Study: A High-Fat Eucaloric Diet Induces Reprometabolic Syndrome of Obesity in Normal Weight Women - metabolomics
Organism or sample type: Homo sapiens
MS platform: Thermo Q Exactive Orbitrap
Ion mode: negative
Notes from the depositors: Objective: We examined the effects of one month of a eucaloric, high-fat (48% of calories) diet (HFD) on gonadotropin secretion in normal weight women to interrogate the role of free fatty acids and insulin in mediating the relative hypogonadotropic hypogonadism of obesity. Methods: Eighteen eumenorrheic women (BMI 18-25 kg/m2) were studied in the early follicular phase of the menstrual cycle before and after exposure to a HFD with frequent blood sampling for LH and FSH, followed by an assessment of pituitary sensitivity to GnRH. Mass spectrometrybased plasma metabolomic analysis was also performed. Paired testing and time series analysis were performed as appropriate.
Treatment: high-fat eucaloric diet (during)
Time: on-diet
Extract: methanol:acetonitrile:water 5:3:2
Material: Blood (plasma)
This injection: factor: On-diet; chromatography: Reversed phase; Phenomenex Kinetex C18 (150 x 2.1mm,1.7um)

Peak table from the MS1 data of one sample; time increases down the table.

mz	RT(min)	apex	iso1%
338.930	1.44	2.7e4	-
406.918	1.44	2.5e4	-
266.953	1.44	2.2e4	-
398.903	1.44	1.9e4	-
80.000	1.44	1.8e4	-
342.873	1.44	1.6e4	-
320.925	1.44	1.5e4	-
466.891	1.44	1.3e4	-
460.890	1.45	3.1e4	-
474.905	1.45	1.8e4	-
422.913	1.46	7.8e4	-
462.906	1.46	4.2e4	-
234.981	1.46	2.8e5	-
288.953	1.46	2.0e5	-
300.953	1.46	1.9e5	-
368.941	1.46	1.9e5	-
436.928	1.46	1.2e5	-
370.956	1.46	1.2e5	-
314.969	1.46	1.1e5	-
218.963	1.46	9.9e4	-
171.002	1.46	6.9e4	-
229.019	1.46	6.3e4	-
438.944	1.46	5.7e4	-
384.936	1.46	5.0e4	-
408.933	1.46	4.7e4	-
476.921	1.46	3.9e4	-
422.949	1.46	3.5e4	-
544.908	1.46	3.5e4	-
424.929	1.46	3.5e4	-
129.975	1.46	3.2e4	-
198.931	1.46	3.0e4	-
558.888	1.46	2.9e4	-
530.893	1.46	2.9e4	-
354.961	1.46	2.6e4	-
312.959	1.46	2.4e4	-
534.926	1.46	2.2e4	-
610.880	1.46	2.2e4	-
596.865	1.46	2.1e4	-
104.017	1.46	2.0e4	-
298.943	1.46	2.0e4	-
598.880	1.46	2.0e4	-
528.877	1.46	1.9e4	-
356.889	1.46	1.9e4	-
154.996	1.46	1.9e4	-
140.979	1.46	1.8e4	-
176.046	1.46	1.5e4	-
412.919	1.46	1.4e4	-
180.972	1.47	3.8e5	4
248.961	1.47	3.6e5	4
330.964	1.47	3.0e5	5
316.985	1.47	3.0e5	-
302.969	1.47	2.8e5	6
248.997	1.47	2.6e5	-
382.957	1.47	1.7e5	-
450.944	1.47	1.4e5	-
398.988	1.47	1.4e5	-
384.972	1.47	1.4e5	-
316.948	1.47	1.3e5	-
504.916	1.47	1.1e5	-
398.951	1.47	1.1e5	-
246.981	1.47	9.3e4	-
142.995	1.47	9.1e4	-
518.931	1.47	8.7e4	-
480.954	1.47	8.6e4	-
490.900	1.47	7.5e4	-
572.904	1.47	7.1e4	-
141.009	1.47	6.4e4	-
586.919	1.47	6.1e4	-
466.975	1.47	6.1e4	-
452.960	1.47	5.8e4	-
466.939	1.47	5.7e4	-
258.987	1.47	5.0e4	-
654.907	1.47	4.5e4	-
548.942	1.47	4.3e4	-
640.891	1.47	4.0e4	-
157.011	1.47	3.9e4	-
490.937	1.47	3.9e4	-
558.923	1.47	2.8e4	-
612.896	1.47	2.6e4	-
452.923	1.47	2.4e4	-
722.894	1.47	2.4e4	-
542.892	1.47	2.3e4	-
126.994	1.47	2.1e4	-
334.941	1.47	2.0e4	-
616.930	1.47	2.0e4	-
462.950	1.47	1.9e4	-
504.952	1.47	1.8e4	-
158.006	1.47	1.8e4	-
280.969	1.47	1.5e4	-
380.947	1.47	1.5e4	-
624.896	1.47	1.3e4	-
126.995	1.48	6.0e4	-
328.985	1.48	5.6e4	-
668.922	1.48	3.9e4	-
736.910	1.48	2.1e4	-
331.000	1.49	2.9e5	9
494.970	1.49	1.4e5	-
396.972	1.49	1.2e5	-
532.947	1.49	9.4e4	-
464.960	1.49	9.3e4	-
614.950	1.49	7.1e4	-
480.991	1.49	6.3e4	-
600.935	1.49	6.2e4	-
562.958	1.49	5.6e4	-
326.975	1.49	4.1e4	-
750.925	1.49	3.0e4	-
654.942	1.49	2.5e4	-
572.940	1.49	2.2e4	-
317.988	1.49	2.1e4	-
640.927	1.49	2.0e4	-
436.965	1.49	2.0e4	-
548.921	1.49	1.8e4	-
534.962	1.49	1.6e4	-
318.980	1.49	1.5e4	-
518.968	1.49	1.5e4	-
644.962	1.50	4.8e4	-
630.946	1.50	2.8e4	-
682.938	1.51	4.8e4	-
726.966	1.51	2.2e4	-
141.010	1.51	1.9e5	-
412.967	1.51	1.7e5	9
413.004	1.51	1.5e5	11
478.975	1.51	9.7e4	-
546.963	1.51	9.5e4	-
754.997	1.51	8.0e4	-
495.007	1.51	7.6e4	-
628.966	1.51	7.4e4	-
696.954	1.51	7.0e4	-
492.991	1.51	6.3e4	-
509.022	1.51	4.7e4	-
82.002	1.51	4.5e4	-
792.972	1.51	4.1e4	-
778.957	1.51	4.0e4	-
476.965	1.51	3.3e4	-
764.941	1.51	3.2e4	-
860.960	1.51	3.0e4	-
572.984	1.51	2.7e4	-
846.943	1.51	2.7e4	-
408.978	1.51	2.5e4	-
942.961	1.51	2.2e4	-
394.962	1.51	2.1e4	-
822.985	1.51	2.1e4	-
577.977	1.51	2.1e4	-
558.968	1.51	2.1e4	-
659.979	1.51	2.1e4	-
586.956	1.51	1.9e4	-
668.956	1.51	1.8e4	-
400.946	1.51	1.4e4	-
81.044	1.51	1.4e4	-
127.004	1.52	7.8e4	-
490.981	1.52	4.2e4	-
90.008	1.52	2.2e4	-
578.932	1.52	2.2e4	-
562.994	1.52	2.0e4	-
158.938	1.52	1.9e4	-
165.041	1.52	1.6e4	-
480.934	1.52	1.6e4	-
263.013	1.52	3.5e5	6
113.980	1.52	1.0e5	-
874.975	1.52	3.5e4	-
644.939	1.52	2.8e4	-
80.024	1.52	2.8e4	-
124.039	1.52	2.5e4	-
142.025	1.52	2.3e4	-
86.023	1.53	4.3e5	-
605.005	1.53	4.2e5	17
508.986	1.53	3.3e5	18
345.016	1.53	3.3e5	11
590.989	1.53	2.6e5	16
687.008	1.53	2.4e5	19
701.024	1.53	2.3e5	23
122.035	1.53	1.9e5	-
672.993	1.53	1.7e5	23
427.019	1.53	1.6e5	10
576.973	1.53	1.4e5	-
715.039	1.53	1.3e5	-
126.995	1.53	1.1e5	-
658.978	1.53	9.8e4	-
560.978	1.53	9.0e4	20
410.988	1.53	8.9e4	-
688.967	1.53	8.7e4	-
307.028	1.53	8.6e4	-
769.011	1.53	8.5e4	26
783.027	1.53	8.1e4	-
185.017	1.53	7.4e4	-
710.970	1.53	7.2e4	-
642.982	1.53	6.4e4	-
574.994	1.53	6.1e4	-
142.011	1.53	5.8e4	-
724.985	1.53	5.3e4	-
116.971	1.53	5.3e4	-
806.988	1.53	4.8e4	-
740.982	1.53	4.4e4	-
340.990	1.53	4.3e4	-
504.996	1.53	3.7e4	-
837.001	1.53	3.6e4	-
656.997	1.53	3.5e4	-
576.952	1.53	3.4e4	-
539.021	1.53	3.4e4	-
562.936	1.53	3.2e4	-
99.027	1.53	3.0e4	-
919.001	1.53	2.7e4	-
726.943	1.53	2.7e4	-
199.069	1.53	2.6e4	-
292.003	1.53	2.5e4	-
630.923	1.53	2.5e4	-
223.031	1.53	2.4e4	-
108.005	1.53	2.4e4	-
118.968	1.53	2.4e4	-
131.035	1.53	2.3e4	-
495.973	1.53	2.1e4	-
669.004	1.53	2.1e4	-
654.987	1.53	2.0e4	-
888.991	1.53	1.9e4	-
67.224	1.53	1.8e4	-
587.000	1.53	1.7e4	-
928.946	1.53	1.7e4	-
100.998	1.54	1.6e5	-
770.970	1.54	3.8e4	-
851.014	1.54	3.7e4	-
797.042	1.54	3.3e4	-
674.952	1.54	3.2e4	-
141.062	1.54	2.9e4	-
553.037	1.54	2.6e4	-
865.029	1.54	2.6e4	-
739.000	1.54	2.0e4	-
93.027	1.54	1.5e4	-
76.002	1.54	3.8e4	-
277.987	1.55	1.8e4	-
306.027	1.55	4.0e5	-
633.036	1.55	2.5e5	19
456.018	1.55	1.5e5	25
538.021	1.55	1.2e5	-
620.024	1.55	7.4e4	-
866.988	1.55	3.6e4	-
881.003	1.55	3.2e4	-
852.973	1.55	2.6e4	-
68.781	1.55	1.9e4	-
784.985	1.56	6.4e4	-
718.997	1.56	2.0e4	-
808.945	1.57	2.8e4	-
209.999	1.57	2.4e4	-
794.930	1.57	2.0e4	-
422.993	1.57	1.9e4	-
195.996	1.57	1.6e4	-
800.004	1.57	1.5e4	-
127.995	1.57	2.1e5	-
126.995	1.57	1.4e5	-
126.996	1.57	1.3e5	-
389.031	1.57	5.6e4	-
590.968	1.57	3.2e4	-
127.008	1.57	3.0e4	-
144.023	1.57	3.0e4	-
126.961	1.57	2.7e4	-
182.012	1.57	2.5e4	-
121.051	1.57	2.4e4	-
122.024	1.57	2.1e4	-
94.040	1.57	1.8e4	-
906.923	1.57	1.6e4	-
731.013	1.58	9.3e4	-
113.992	1.58	7.0e4	-
703.986	1.58	3.5e4	-
890.949	1.58	2.5e4	-
126.985	1.58	1.8e4	-
131.045	1.58	1.7e4	-
813.016	1.58	3.2e4	-
622.978	1.58	3.0e4	-
109.003	1.58	1.7e4	-
87.027	1.58	1.5e4	-
171.047	1.59	1.7e4	-
762.961	1.60	3.2e4	-
740.958	1.60	2.3e4	-
510.980	1.60	2.3e4	-
456.972	1.60	4.3e5	9
538.975	1.60	3.8e5	11
634.994	1.60	3.3e5	17
620.979	1.60	2.8e5	16
582.981	1.60	2.5e5	18
649.010	1.60	2.4e5	17
650.968	1.60	2.3e5	16
141.020	1.60	2.1e5	-
100.998	1.60	1.9e5	-
716.998	1.60	1.9e5	18
664.984	1.60	1.6e5	16
702.982	1.60	1.5e5	-
606.963	1.60	1.3e5	-
732.972	1.60	1.3e5	17
718.956	1.60	1.2e5	-
82.002	1.60	8.0e4	-
746.987	1.60	7.2e4	-
799.001	1.60	6.7e4	-
510.944	1.60	5.9e4	-
814.975	1.60	5.9e4	-
800.959	1.60	5.4e4	-
442.992	1.60	5.3e4	-
592.947	1.60	4.8e4	-
658.954	1.60	3.3e4	-
882.961	1.60	3.3e4	-
494.949	1.60	3.0e4	-
99.990	1.60	3.0e4	-
211.008	1.60	2.9e4	-
638.952	1.60	2.8e4	-
828.991	1.60	2.7e4	-
896.978	1.60	2.7e4	-
732.016	1.60	2.4e4	-
90.008	1.60	2.2e4	-
443.960	1.60	2.1e4	-
520.970	1.60	2.0e4	-
624.936	1.60	2.0e4	-
720.955	1.60	1.9e4	-
70.556	1.60	1.6e4	-
508.965	1.61	3.2e4	-
786.944	1.61	2.8e4	-
525.963	1.61	2.3e4	-
124.000	1.61	8.4e4	-
570.963	1.61	4.6e4	-
223.031	1.61	2.6e4	-
155.032	1.61	1.8e4	-
117.018	1.61	1.7e4	-
68.013	1.62	4.2e5	-
143.020	1.62	4.0e5	-
141.021	1.62	2.6e5	-
141.061	1.62	6.7e4	-
141.033	1.62	4.0e4	-
112.988	1.62	2.5e4	-
131.070	1.62	2.1e4	-
171.027	1.62	1.7e4	-
227.101	1.62	8.1e4	-
140.970	1.62	5.8e4	-
141.026	1.62	3.5e4	-
690.925	1.62	3.5e4	-
830.949	1.62	3.2e4	-
592.927	1.62	3.2e4	-
674.928	1.62	2.8e4	-
742.916	1.62	2.5e4	-
832.906	1.62	2.2e4	-
356.964	1.62	2.0e4	-
500.978	1.63	3.1e5	13
568.965	1.63	3.1e5	15
554.949	1.63	2.3e5	13
442.957	1.63	1.7e5	-
524.960	1.63	1.6e5	-
636.953	1.63	1.6e5	15
598.955	1.63	9.9e4	-
666.943	1.63	9.9e4	-
622.937	1.63	8.4e4	-
704.941	1.63	7.1e4	-
748.946	1.63	6.8e4	-
816.933	1.63	4.3e4	-
578.910	1.63	2.9e4	-
719.960	1.63	2.8e4	-
526.955	1.63	2.6e4	-
898.937	1.63	2.1e4	-
736.928	1.63	2.0e4	-
496.964	1.63	1.8e4	-
199.069	1.63	1.7e4	-
600.954	1.63	1.6e4	-
734.930	1.64	6.9e4	-
608.922	1.64	4.4e4	-
414.962	1.64	3.1e4	-
506.955	1.64	2.2e4	-
195.038	1.64	2.1e4	-
142.025	1.64	1.9e4	-
486.962	1.64	3.7e5	12
360.954	1.64	2.4e5	-
472.946	1.64	2.4e5	14
584.939	1.64	1.5e5	14
516.951	1.64	1.3e5	-
540.934	1.64	1.2e5	15
360.990	1.64	1.1e5	-
652.927	1.64	1.0e5	-
638.911	1.64	7.8e4	-
428.977	1.64	6.1e4	-
680.958	1.64	6.0e4	-
458.968	1.64	5.7e4	-
428.941	1.64	5.6e4	-
682.916	1.64	5.3e4	-
720.914	1.64	4.7e4	-
750.904	1.64	4.4e4	-
510.923	1.64	4.0e4	-
660.913	1.64	3.0e4	-
764.919	1.64	3.0e4	-
654.925	1.64	2.9e4	-
518.950	1.64	2.9e4	-
802.917	1.64	2.8e4	-
594.885	1.64	2.5e4	-
263.980	1.64	2.4e4	-
412.946	1.64	2.4e4	-
668.941	1.64	2.2e4	-
400.946	1.64	2.0e4	-
172.022	1.64	1.6e4	-
390.943	1.65	3.6e5	8
502.936	1.65	1.6e5	-
434.948	1.65	1.4e5	14
570.924	1.65	1.4e5	-
458.931	1.65	1.2e5	-
278.987	1.65	1.1e5	-
346.974	1.65	1.0e5	-
346.938	1.65	9.1e4	-
376.965	1.65	8.5e4	-
